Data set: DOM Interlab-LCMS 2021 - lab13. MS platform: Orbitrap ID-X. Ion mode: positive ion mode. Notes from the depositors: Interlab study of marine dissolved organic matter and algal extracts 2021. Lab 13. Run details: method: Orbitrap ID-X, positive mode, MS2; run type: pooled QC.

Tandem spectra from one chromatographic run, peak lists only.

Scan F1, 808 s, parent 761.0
87.1|7
89.1|75
131.2|4
133.2|100
149.2|7
167.2|6
173.5|14
173.5|5
177.3|34
221.4|8
225.3|7
239.3|6
240.3|5
281.3|8
282.3|4
283.3|4
283.5|4
299.4|23
300.4|12
301.4|16
309.5|4
345.3|4
355.4|5
357.4|6
359.4|10
361.4|7
415.4|4
417.4|6
430.5|4
431.5|10
459.7|6
505.6|12
547.9|91
548.9|16
761.0|9
761.3|90

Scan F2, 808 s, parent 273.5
56.1|5
66.7|5
68.1|5
80.8|4
95.6|5
98.4|5
105.6|6
110.3|5
118.3|5
123.8|5
124.4|5
135.1|5
146.8|6
146.8|7
146.9|6
146.9|5
154.1|5
173.5|11
203.3|27
217.8|5
262.2|5
273.4|33
273.5|100

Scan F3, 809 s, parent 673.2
87.1|9
89.1|100
130.2|9
133.2|83
134.2|6
173.5|29
177.3|25
221.4|5
283.5|4
415.7|6
459.7|84
460.7|21
673.2|41

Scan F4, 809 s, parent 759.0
87.1|11
89.1|74
91.1|7
117.2|10
133.2|77
149.2|22
167.2|18
173.5|14
177.3|28
221.3|16
225.3|18
239.3|18
281.3|28
282.3|14
285.3|9
299.4|76
300.4|43
301.4|24
341.4|7
345.3|8
346.3|9
355.4|9
356.4|10
359.4|28
360.4|22
361.4|12
415.4|13
416.4|15
417.4|11
429.5|14
430.5|14
431.5|9
503.6|18
504.6|20
505.6|12
547.9|100

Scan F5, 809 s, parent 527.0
89.1|75
130.2|7
133.2|72
134.2|4
177.3|19
221.4|4
239.4|6
283.5|5
327.5|100
328.5|20
509.9|13
510.9|6
527.0|21

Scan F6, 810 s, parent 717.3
87.1|10
89.1|100
90.2|3
130.2|8
131.2|6
133.2|91
134.2|5
173.5|7
175.3|3
177.3|28
178.3|3
221.4|7
283.5|4
309.5|3
387.7|9
388.7|8
459.7|4
503.8|76
504.8|24
699.3|5
717.3|47

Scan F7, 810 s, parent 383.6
66.2|5
69.5|5
81.6|5
85.8|4
89.1|7
93.0|4
100.0|4
100.7|4
108.3|5
109.2|4
113.0|4
117.1|4
117.2|5
149.2|8
150.5|4
163.3|4
173.5|30
177.3|100
178.3|10
199.1|4
273.1|5
303.7|5
310.1|5
314.5|4
338.7|12
383.7|25

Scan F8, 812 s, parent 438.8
71.2|5
85.2|3
89.1|62
130.2|6
133.2|52
151.2|5
177.3|9
195.3|5
239.4|100
240.4|7
421.8|19
422.8|4

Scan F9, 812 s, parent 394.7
71.2|8
85.2|5
89.1|63
107.2|5
130.2|7
133.2|35
151.2|7
177.3|8
195.3|100
196.3|7
377.7|27
378.7|6

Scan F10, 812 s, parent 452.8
89.1|52
133.2|43
151.2|4
163.3|3
173.5|5
177.3|7
195.3|5
239.4|100
240.4|9
435.8|3

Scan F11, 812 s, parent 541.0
87.1|3
89.1|83
90.2|5
133.2|81
134.2|6
177.3|20
239.4|4
283.5|4
327.5|100
328.5|24
524.9|3
541.0|17

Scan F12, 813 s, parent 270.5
57.1|21
61.4|3
71.2|21
75.9|3
79.2|2
109.5|3
111.8|2
150.8|3
152.1|2
158.3|24
172.2|2
173.5|14
186.8|3
192.6|3
199.4|4
230.5|7
237.6|3
270.5|100
270.6|6

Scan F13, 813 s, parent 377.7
71.2|18
73.1|11
85.2|14
87.1|5
89.1|100
107.2|6
130.2|4
133.2|45
151.2|23
156.3|12
173.5|5
173.5|4
177.3|7
179.3|6
195.3|64
196.3|6
333.6|3
377.7|5

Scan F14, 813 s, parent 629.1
87.1|6
89.1|94
90.2|4
130.2|10
133.2|93
134.2|6
177.3|29
221.4|6
283.5|4
327.5|5
371.6|4
404.5|4
415.7|100
416.7|19
516.8|8
629.0|26
629.1|43

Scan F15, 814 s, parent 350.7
71.2|25
85.2|15
89.1|100
90.2|3
107.2|5
130.2|5
133.2|25
151.2|93
152.3|6
333.6|32
334.6|7

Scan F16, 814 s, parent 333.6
71.2|32
85.2|17
89.1|100
107.2|5
130.2|5
133.2|21
151.2|44

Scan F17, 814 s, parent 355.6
64.7|1
68.8|1
70.9|1
73.1|1
83.8|1
88.2|1
88.9|2
89.4|1
97.1|1
101.5|2
107.5|1
112.6|1
116.9|2
119.6|1
128.9|1
136.1|1
142.5|1
153.2|1
173.5|11
173.5|2
282.4|2
309.2|2
355.6|2
355.6|100
355.7|3
355.8|3

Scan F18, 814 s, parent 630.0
87.1|7
89.1|100
90.2|14
130.2|5
133.2|94
134.2|22
173.5|7
177.3|25
178.3|10
221.4|6
283.5|3
371.6|3
372.6|3
404.5|3
405.5|5
415.7|45
416.7|68
417.7|11
517.8|9
613.1|3
630.0|54
630.1|52

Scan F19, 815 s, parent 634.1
124.7|4
155.4|4
159.2|4
161.3|8
162.1|4
172.8|4
173.5|5
173.5|36
200.6|5
208.2|4
220.8|4
267.4|5
311.5|5
323.5|5
373.1|4
406.2|4
562.3|4
599.0|4
634.1|100

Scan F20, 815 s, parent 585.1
87.1|4
89.1|84
90.2|4
130.2|9
133.2|81
134.2|4
173.5|4
177.3|24
221.4|4
283.5|6
327.5|4
371.6|100
372.6|23
585.1|27

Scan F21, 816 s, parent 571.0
87.1|4
89.1|89
90.2|3
130.2|3
133.2|87
134.2|5
173.5|6
177.3|30
178.3|4
221.4|3
283.5|5
327.5|5
371.6|100
372.6|23
554.0|7
555.0|4
571.0|32

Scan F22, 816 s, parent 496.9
89.1|49
130.2|5
133.2|41
177.3|14
195.3|4
239.4|3
283.5|100
284.5|15
479.9|4
496.9|7

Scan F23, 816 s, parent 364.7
71.2|19
73.1|100
85.2|15
89.1|52
133.2|17
151.2|65
152.3|4
161.2|3
173.5|7
179.3|10
319.6|28
320.6|6
347.6|10

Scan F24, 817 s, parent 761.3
87.1|7
89.1|83
114.2|4
130.2|11
131.2|6
133.2|100
134.2|9
167.2|4
173.5|65
173.5|13
175.3|4
177.3|32
221.4|11
239.3|5
242.1|4
299.4|20
300.4|12
301.4|15
302.4|5
356.4|4
357.4|5
360.4|6
361.4|6
387.7|4
394.4|4
417.4|4
432.5|6
447.0|4
459.7|4
505.6|5
506.6|9
547.9|90
548.9|29
761.3|79
761.5|4
761.6|9

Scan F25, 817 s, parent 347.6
71.2|17
73.1|100
85.2|10
89.1|36
91.1|3
113.2|6
133.2|9
137.2|10
151.2|32
173.5|10

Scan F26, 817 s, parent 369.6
67.5|2
75.4|2
81.4|2
90.1|2
136.0|2
155.8|2
173.5|11
186.3|2
201.8|2
218.8|2
240.2|2
282.6|4
308.6|2
324.6|7
369.6|100
369.7|18
369.8|8
369.8|23

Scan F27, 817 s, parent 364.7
71.2|15
73.1|100
85.2|12
89.1|51
133.2|16
151.2|63
161.2|4
179.3|10
319.6|26
320.6|6
347.6|12

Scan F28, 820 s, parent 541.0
89.1|93
90.2|16
130.2|9
133.2|100
134.2|25
173.5|5
173.5|8
177.3|22
178.3|10
221.4|6
239.4|4
283.5|5
284.5|5
327.5|94
328.5|96
329.5|20
524.9|6

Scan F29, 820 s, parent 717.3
87.1|8
89.1|100
90.2|4
131.2|3
133.2|81
134.2|5
173.5|6
173.5|6
177.3|29
221.4|6
387.7|12
388.7|12
459.7|3
503.8|74
504.8|21
699.3|5
700.2|4
717.3|55

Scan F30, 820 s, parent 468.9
89.1|74
133.2|53
134.2|3
177.3|18
195.3|5
239.4|9
283.5|100
284.5|13
451.8|11
452.8|3
468.9|6

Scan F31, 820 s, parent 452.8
89.1|49
130.2|5
133.2|39
151.2|4
177.3|7
195.3|4
239.4|100
240.4|9

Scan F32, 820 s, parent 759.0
89.1|19
91.1|15
114.2|10
133.2|22
149.2|33
167.2|29
173.5|27
221.3|22
225.3|28
239.3|30
281.3|24
282.3|16
285.3|11
299.4|100
300.4|56
301.4|23
341.4|12
342.4|8
345.3|23
346.3|9
355.4|24
356.4|16
357.4|9
359.4|37
360.4|30
361.4|20
415.4|21
416.4|25
417.4|13
429.5|24
430.5|24
431.5|12
503.6|26
504.6|29
505.6|31
547.9|26

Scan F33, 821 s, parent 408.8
89.1|39
107.2|3
130.2|4
133.2|25
151.2|5
177.3|5
195.3|100
196.3|7

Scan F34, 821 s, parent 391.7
87.1|3
89.1|81
90.2|3
107.2|7
130.2|3
133.2|46
149.2|6
151.2|11
177.3|8
195.3|100
196.3|9

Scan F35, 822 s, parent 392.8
71.2|12
72.3|6
77.2|6
87.1|18
89.1|100
90.2|22
107.2|14
111.0|5
112.9|6
124.8|6
128.2|6
130.2|11
133.2|46
134.2|18
144.1|6
151.2|27
173.5|36
195.3|93
196.3|45

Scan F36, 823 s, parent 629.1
87.1|6
89.1|100
130.2|11
131.2|3
133.2|98
134.2|5
173.5|5
177.3|29
221.4|6
283.5|4
327.5|5
371.6|5
404.5|5
415.7|94
416.7|19
516.8|5
612.1|5
629.0|25
629.1|52

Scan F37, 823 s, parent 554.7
73.1|16
91.1|19
114.2|7
173.5|4
223.3|71
224.3|15
225.3|23
226.3|4
269.2|4
281.3|11
282.3|4
285.3|41
286.3|13
297.4|9
299.4|37
300.4|9
303.3|3
355.4|100
356.4|44
359.4|5
371.5|66
372.5|30
373.5|6
374.5|3

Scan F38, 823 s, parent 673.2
87.1|8
89.1|100
90.2|5
130.2|4
131.2|4
133.2|87
134.2|5
175.3|3
177.3|22
221.4|5
371.6|4
415.7|3
459.7|63
460.7|14
673.2|40

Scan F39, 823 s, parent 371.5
73.1|26
75.9|3
87.1|4
89.1|5
91.1|52
92.8|3
93.4|4
103.1|3
113.3|4
114.2|100
115.2|6
128.0|4
128.9|4
130.7|3
153.6|4
173.5|24
173.5|10
269.2|17
270.3|4
272.2|4
285.3|86
286.3|18
299.4|12
301.3|4
303.3|13
308.3|14
326.4|11
355.4|71
356.4|25
371.6|4
371.6|10
371.7|10

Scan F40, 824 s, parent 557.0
73.1|7
87.1|5
89.1|100
91.1|6
133.2|88
134.2|8
146.8|5
173.5|7
177.3|25
221.4|6
223.3|18
224.3|11
225.3|5
225.3|11
226.3|6
285.3|8
286.3|9
287.3|4
299.4|7
300.4|6
301.4|12
327.5|9
355.4|14
356.4|15
357.4|41
358.4|20
371.5|9
371.6|86
372.5|12
372.6|25
373.5|22
374.5|12
401.9|4
540.0|10
541.6|4
557.0|31
